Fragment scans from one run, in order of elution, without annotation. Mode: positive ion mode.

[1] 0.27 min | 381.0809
LARGE: 381.0806
MEDIUM: 379.1397
SMALL: 116.0679 117.0647 120.0816 144.1000 146.0671 150.0931 160.0311 160.0783 189.0057 201.0171 203.0545 203.0786 205.0704 212.0586 221.1279 228.0293 231.0811 237.0257 241.1553 249.0868 262.1008 264.0454 266.1313 274.0654 281.0599 295.0902 342.0096 375.8653 379.0174 379.0523

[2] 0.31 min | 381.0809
LARGE: 381.0815
MEDIUM: 116.0679 379.1362
SMALL: 86.0925 107.0469 117.0727 127.0357 130.0597 132.0986 139.0378 145.0369 150.0037 161.0273 162.0759 173.0685 174.1161 199.0118 203.0539 205.0947 217.0726 219.0231 220.1159 221.0615 233.0409 233.1158 237.0195 245.1048 246.0116 255.1205 281.0721 319.0284 322.1307 326.1497 339.1419 356.9792 379.0534

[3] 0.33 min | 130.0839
LARGE: 130.0837
MEDIUM: 84.0392 84.0768
SMALL: 86.0930 112.0605

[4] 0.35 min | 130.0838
LARGE: 130.0851
MEDIUM: 84.0758 86.0955
SMALL: 84.0393 85.0595 101.0159 109.0248

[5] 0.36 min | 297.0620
LARGE: 105.0293
MEDIUM: 85.0253 95.0083 123.0379 134.0460 143.1102 145.0033 162.9868 165.0073 168.1006 205.0202 206.0264 214.0457 214.1068 219.0439 229.9498 237.0636 285.0032
SMALL: 209.0079 269.1160 297.0585

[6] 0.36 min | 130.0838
LARGE: 130.0834
MEDIUM: 84.0794 86.0942

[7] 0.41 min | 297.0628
LARGE: 105.0295
MEDIUM: 87.0380 106.0334 117.0502 134.0435 136.9991 154.9614 157.0152 176.0453 177.0593 203.0509 205.0860 207.0013 208.9991 217.0739 222.9198 223.0317 228.0467 231.0485 244.9462 279.1773 289.0189
SMALL: 101.0162 121.0878 201.0037 217.0397 221.0652 235.1700 251.0593 297.0637

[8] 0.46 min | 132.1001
LARGE: 86.0931 132.0996
MEDIUM: 116.0321 130.0190

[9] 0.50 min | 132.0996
LARGE: 86.0923 132.0974
MEDIUM: 84.9525 87.0998 90.9439 113.9599 118.0411
SMALL: 113.0559

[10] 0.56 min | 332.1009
LARGE: 105.0302
MEDIUM: 101.0256 123.0384 129.0184 147.0297 149.0570 151.0905 165.0358 166.0535 176.0336 177.0535 179.0448 190.9860 196.0975 202.9492 227.0178 231.1225 237.0251 238.9841 245.9251 246.9806 249.9923 277.0278 297.0669 309.0110 321.1559

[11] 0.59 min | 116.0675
LARGE: 116.0670
MEDIUM: 75.0213 85.0238 93.0335 97.0603

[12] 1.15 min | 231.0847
LARGE: 231.0837
MEDIUM: 84.0519 109.0598 172.9862 173.0350 175.0586 191.0448 203.0563 205.0278 212.0442

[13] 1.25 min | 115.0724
LARGE: 97.0619 115.0722
MEDIUM: 93.0282
SMALL: 91.9406

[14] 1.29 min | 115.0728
LARGE: 97.0617 115.0721
SMALL: 75.0368 97.0366 109.9549

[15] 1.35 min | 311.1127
LARGE: 83.0452 91.0516
MEDIUM: 84.0474 85.0257 101.0207 101.0590 105.0313 125.0547 137.0597 139.0297 145.0256 145.0615 149.0615 150.0557 153.0529 160.0614 166.0232 171.0396 177.0501 183.1035 191.0695 191.0872 202.0912 203.0666 205.0802 207.0746 219.0751 221.0879 233.0866 240.0060 241.2969 242.9737 257.0817 265.0690 279.0482 282.1772

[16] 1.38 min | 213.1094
LARGE: 213.1103
MEDIUM: 89.0355 91.0508 93.0617 95.0845 122.0275 129.0453 132.9577 143.9930 158.9935 169.1232 170.0576 179.0734 189.0388 190.9653 195.1410
SMALL: 116.9819

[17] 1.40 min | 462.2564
LARGE: 283.1752
MEDIUM: 133.0860 177.1125 284.1789 462.2589

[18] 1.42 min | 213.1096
LARGE: 213.1086
MEDIUM: 121.0624 134.0593 143.9951 183.9130 194.0731 195.0983 210.1055

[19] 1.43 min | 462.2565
LARGE: 283.1764
MEDIUM: 284.1793 462.2572
SMALL: 89.0560 133.0816 177.1147

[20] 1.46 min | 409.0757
LARGE: 177.0504 233.0258 409.0774
MEDIUM: 145.0329 149.0561 162.0606 163.0574 178.0582 199.0360 211.1328 259.1131 261.1125 281.1005 332.1325 363.0331 407.1648 407.1941
SMALL: 99.0775 109.0151 145.0833 153.0585 164.0608 167.0719 174.0933 175.1080 180.0406 187.0247 215.0281 236.0093 247.1467 278.9878 307.0798 360.0795 377.1447 397.1862 405.0126

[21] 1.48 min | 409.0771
LARGE: 177.0549 233.0290 409.0787
MEDIUM: 105.0326 130.0505 145.0257 160.0899 162.0530 163.0580 198.0760 199.0371 215.0133 255.0170 259.1119 260.1096 261.1124 263.0104 331.1318 341.0013 389.1497 391.0788 407.1763
SMALL: 84.0466 109.0238 123.0762 129.0656 132.0656 172.0797 174.1015 180.0639 201.0919 299.0068 309.0810 322.9796 353.1082 368.9852

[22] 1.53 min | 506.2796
LARGE: 327.2008 506.2786
MEDIUM: 89.0550 133.0803 177.1077 327.1537 328.2056
SMALL: 423.1901

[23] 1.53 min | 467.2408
LARGE: 467.2415
MEDIUM: 127.0371 160.0775 178.0876 220.0985
SMALL: 83.0464 101.0241 105.0110 119.0688 126.0653 129.0868 130.0629 137.0912 141.0808 145.0606 146.0851 147.0704 148.0727 163.1097 166.0968 171.0999 174.0878 177.0685 178.0614 205.1261 250.9769 268.1284 277.0577 303.1275 305.0201 329.1181 362.0180 383.0189 404.1743 443.0371 465.2137

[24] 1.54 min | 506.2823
LARGE: 327.2029 506.2809
MEDIUM: 89.0549 133.0841 328.2035

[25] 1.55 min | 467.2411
LARGE: 467.2387
MEDIUM: 127.0386 145.0798 148.0776 220.0931 223.0158 277.1489 351.0579
SMALL: 138.0502 141.0698 146.0521 151.0324 157.1040 176.8113 178.0864 185.0906 188.0369 202.0914 208.1094 215.1307 218.1144 227.0982 231.0864 239.0563 249.0984 271.0237 306.1030 308.1315 309.0101 341.1020 364.2155 393.1942 402.1139 443.0490 447.1727 465.2042

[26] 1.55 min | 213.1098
LARGE: 213.1096
SMALL: 94.0704 98.9679 127.0082 127.0760 136.0100 160.1022 194.1447 201.0570

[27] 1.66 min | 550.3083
LARGE: 371.2286 550.3043
MEDIUM: 89.0545 133.0835 177.0529 177.1092 283.1736 372.2311
SMALL: 207.0646 221.1411 509.2139

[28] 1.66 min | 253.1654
LARGE: 149.0585 177.0527 248.9917
MEDIUM: 86.0925 87.0399 91.0493 103.0724 107.0436 116.9765 133.0793 134.9905 142.9983 145.0293 157.0790 158.9870 161.0051 169.0020 174.9878 180.0288 181.0974 186.9963 190.9876 192.0660 195.0199 206.9922 207.1513 210.0399 213.0700 215.0603 215.9783 224.9874 230.9700 237.1126 253.1616

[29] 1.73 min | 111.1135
LARGE: 111.1139
MEDIUM: 86.9990 96.0070 98.5070
SMALL: 99.5113

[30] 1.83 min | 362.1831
LARGE: 123.1145 205.1221 223.1331
MEDIUM: 105.0184 105.0666 109.0991 116.0680 119.0828 121.0620 121.1003 123.0849 125.0598 133.0679 133.1004 137.0587 145.0635 149.0564 154.0839 159.1154 161.1284 163.1113 167.0660 177.1280 187.1090 206.1260 224.1356 229.0641 253.1151 271.1211 309.1313 344.1503 345.1675
SMALL: 95.0946 139.1090 156.0538 185.0744

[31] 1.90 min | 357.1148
LARGE: 147.0433 322.1653 357.1173
MEDIUM: 85.0194 113.0587 127.1111 132.0716 135.0638 150.0695 162.0304 164.0773 177.0461 177.1026 191.0908 193.0433 197.1136 201.1843 221.2591 235.1256 239.1422 243.0472 248.9736 256.0443 265.0476 273.1099 282.1131 286.0767 293.1546 294.1674 303.1735 313.1222 321.1561 321.1918 339.1712 341.2289 355.2233

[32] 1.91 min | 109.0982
LARGE: 109.0981
MEDIUM: 81.0652 86.9985

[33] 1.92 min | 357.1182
LARGE: 357.1212
MEDIUM: 103.0765 131.0450 131.1122 133.0831 140.0689 147.0942 165.0601 176.0593 182.0461 189.0638 191.0963 197.1145 201.0482 209.1057 219.0961 231.1064 235.1170 236.0928 236.1240 239.1455 240.0623 247.0426 259.0182 263.0981 271.1089 284.0743 290.0524 295.0979 295.1728 309.1269 311.0447 313.1388 321.1613 341.2093 342.2140

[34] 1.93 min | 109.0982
LARGE: 109.0982
MEDIUM: 98.5191

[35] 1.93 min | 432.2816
LARGE: 133.0828 415.2556 432.2838
MEDIUM: 89.0557 107.0644 127.0339 134.0857 167.1045 169.1190 175.0987 177.1125 178.1125 179.1163 193.0848 200.9670 303.0550 331.1411 371.2346 413.2474 415.1843 416.2512 430.2309
SMALL: 130.9969 132.0643 132.9603 166.0951 173.0434 175.0389 209.0893 216.9716 222.1255 226.9847 231.0566 246.0965 387.1436 414.0926

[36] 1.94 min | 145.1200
LARGE: 109.0973 127.1099
MEDIUM: 81.0644 108.9508 110.1001 145.1169
SMALL: 85.0636 127.0645

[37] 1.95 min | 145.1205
LARGE: 109.0978 127.1099
MEDIUM: 83.0861 128.1136 145.1232

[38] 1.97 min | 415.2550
LARGE: 133.0842 177.1119 413.1436 415.2572
MEDIUM: 79.0513 86.0908 89.0553 103.0327 131.0703 147.0419 148.0474 149.0883 153.1241 169.1196 177.0622 180.0716 185.0410 195.1192 201.1233 202.8621 213.0378 214.0274 216.1290 217.1580 220.1290 221.1348 235.1732 245.0973 252.1275 266.1733 297.1770 300.0853 371.2189 372.6658 397.2660 404.6653

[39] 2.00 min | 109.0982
LARGE: 109.0983
MEDIUM: 81.0622 99.0112
SMALL: 77.9942 79.0478 93.0652

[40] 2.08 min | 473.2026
LARGE: 89.0560 207.0667 207.1376 225.1495 226.1518 459.2873 471.2229 473.2084
MEDIUM: 85.0250 123.0777 123.1117 133.0855 146.0520 149.1104 153.0815 159.0277 162.0523 175.0930 177.0530 177.1078 189.1309 190.1286 208.1412 209.1566 225.1111 227.1506 262.9921 269.1040 316.1208 317.0847 329.1077 348.1225 415.2486 453.2542 460.2852 470.1880

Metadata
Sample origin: Citrus sinensis
Instrument: maXis 4G
Study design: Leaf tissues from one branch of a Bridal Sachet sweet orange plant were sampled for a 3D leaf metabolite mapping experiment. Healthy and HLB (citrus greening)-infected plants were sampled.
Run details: extract: ethanol (100%); material: leaf
Title: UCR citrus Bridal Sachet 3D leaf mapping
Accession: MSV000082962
